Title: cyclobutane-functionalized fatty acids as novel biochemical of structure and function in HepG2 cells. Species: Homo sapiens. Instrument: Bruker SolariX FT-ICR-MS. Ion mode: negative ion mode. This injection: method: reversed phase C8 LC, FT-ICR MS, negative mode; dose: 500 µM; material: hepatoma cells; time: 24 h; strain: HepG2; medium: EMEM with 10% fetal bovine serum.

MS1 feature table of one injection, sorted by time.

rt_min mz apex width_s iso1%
0.36 827.083 8.1e4 8 -
1.90 827.081 7.3e4 5 -
2.61 827.084 1.1e5 14 -
2.81 671.068 1.0e5 13 -
3.39 671.068 8.7e4 6 -
3.48 489.296 7.4e4 9 -
5.17 671.068 8.6e4 10 -
5.53 827.081 1.2e5 12 -
5.75 827.081 7.1e4 10 -
6.65 671.068 7.5e4 16 -
7.17 650.578 6.4e4 13 -
7.32 827.082 9.7e4 17 -
7.59 671.069 1.0e5 7 -
7.86 981.099 8.4e4 7 -
7.90 827.085 9.1e4 5 -
8.26 827.084 8.9e4 11 -
8.32 671.068 8.9e4 12 -
8.54 671.068 1.1e5 8 -
9.35 827.085 1.1e5 18 -
9.78 827.083 8.5e4 9 -
10.20 827.084 9.8e4 11 -
10.37 671.068 1.1e5 13 -
10.80 671.069 8.8e4 6 -
11.01 450.147 6.4e4 10 -
11.50 459.196 1.3e5 40 -
12.19 827.084 1.1e5 15 -
12.28 651.581 6.0e4 10 -
12.41 827.082 8.2e4 13 -
12.64 448.168 8.7e4 12 -
12.65 421.150 6.4e4 5 -
13.03 827.081 1.2e5 4 -
13.10 671.068 1.2e5 28 -
13.10 806.574 6.2e4 9 -
13.40 830.570 1.1e5 14 -
13.43 671.067 8.2e4 7 -
13.70 827.084 9.9e4 18 -
13.73 702.400 1.3e5 7 -
13.76 806.572 8.3e4 14 -
14.01 827.082 1.1e5 13 -
14.01 265.146 8.6e4 13 -
14.15 806.571 1.1e5 11 -
14.45 806.571 1.0e5 12 -
14.46 827.084 9.6e4 9 -
14.64 671.067 8.1e4 7 -
14.80 827.083 7.8e4 15 -
14.83 831.573 1.2e5 8 -
14.89 807.574 8.8e4 7 -
15.27 311.166 5.6e4 7 -
15.39 807.575 1.1e5 13 -
15.64 671.068 1.0e5 9 -
15.78 651.724 6.7e4 4 -
15.92 827.084 1.1e5 11 -
16.09 450.257 9.8e4 14 -
16.31 597.442 8.6e4 13 -
16.33 585.385 8.9e4 9 -
16.34 199.810 9.8e4 10 -
16.36 435.171 8.3e4 5 -
16.37 384.175 1.1e5 7 -
16.40 299.195 1.1e5 11 -
16.42 943.555 1.1e5 8 -
16.43 599.411 1.2e5 13 -
16.46 827.084 1.2e5 42 -
16.46 213.154 8.7e4 8 -
16.48 301.206 8.7e4 10 -
16.51 419.254 7.8e4 13 -
16.52 679.458 1.4e5 9 -
16.55 671.068 1.3e5 12 -
16.67 856.584 1.1e5 12 -
16.70 832.586 1.0e5 8 -
16.90 299.199 6.5e4 9 -
16.97 827.081 8.5e4 12 -
17.09 651.041 7.3e4 8 -
17.15 653.288 8.8e4 10 -
17.18 671.067 9.2e4 13 -
17.25 405.218 1.2e5 13 -
17.28 832.588 1.1e5 8 -
17.40 650.945 7.5e4 4 -
17.42 827.082 1.1e5 9 -
17.54 832.587 8.9e4 9 -
17.55 856.584 1.3e5 47 -
17.66 453.276 8.9e4 11 -
17.67 856.584 1.2e5 6 -
17.67 827.083 9.5e4 15 -
17.97 981.099 7.9e4 6 -
18.11 302.218 7.2e4 13 -
18.15 599.309 1.0e5 5 -
18.17 671.069 1.1e5 7 -
18.24 827.084 9.3e4 6 -
18.27 489.294 9.7e4 5 -
18.44 253.216 1.0e5 9 -
18.60 833.589 8.3e4 6 -
18.69 808.576 1.2e5 5 -
18.73 395.291 1.2e5 9 -
18.73 857.589 9.6e4 13 -
18.79 379.260 9.4e4 9 -
18.82 671.068 1.1e5 56 -
18.85 634.501 1.3e5 9 -
18.91 279.231 8.3e4 13 -
18.97 367.261 1.1e5 13 -
18.99 827.082 9.7e4 17 -
